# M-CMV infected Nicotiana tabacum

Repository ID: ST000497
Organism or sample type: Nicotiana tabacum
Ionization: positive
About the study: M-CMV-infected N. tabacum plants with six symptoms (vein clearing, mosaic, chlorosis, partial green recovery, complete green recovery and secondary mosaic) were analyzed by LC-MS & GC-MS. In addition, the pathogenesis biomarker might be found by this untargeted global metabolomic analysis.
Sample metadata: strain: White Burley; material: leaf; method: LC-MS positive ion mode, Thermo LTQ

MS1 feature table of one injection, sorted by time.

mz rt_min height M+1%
342.1 2.35 5.4e4 23
473.1 2.35 3.5e4 39
347.3 2.35 2.0e4 36
454.3 2.35 1.6e4 -
430.4 2.35 1.5e4 -
599.5 2.36 3.7e4 28
386.4 2.36 3.4e4 -
312.1 2.36 1.9e4 -
536.2 2.36 1.3e4 -
329.1 2.37 1.8e4 -
310.1 2.37 1.4e4 -
264.1 2.37 1.4e4 -
526.4 2.37 4.2e4 22
323.2 2.37 2.8e4 -
281.1 2.38 3.8e4 -
268.1 2.38 1.4e4 -
138.0 2.39 4.4e4 -
253.3 2.39 2.0e4 -
294.8 2.39 1.9e4 -
407.4 2.40 2.3e4 -
322.2 2.40 2.1e4 -
152.0 2.40 6.3e4 -
353.2 2.41 2.0e4 -
501.9 2.41 1.7e4 -
349.4 2.41 1.4e4 -
447.3 2.41 1.4e4 -
174.2 2.42 5.1e4 -
340.2 2.42 1.6e4 -
103.0 2.42 1.3e4 -
260.1 2.43 2.8e4 -
442.2 2.43 3.8e4 18
144.1 2.44 1.7e4 -
129.1 2.44 1.5e4 -
374.0 2.45 4.2e4 20
172.1 2.45 2.3e4 -
224.1 2.45 2.2e4 -
445.9 2.45 1.4e4 -
265.3 2.46 2.2e4 -
82.3 2.46 1.7e4 -
112.0 2.46 1.6e4 -
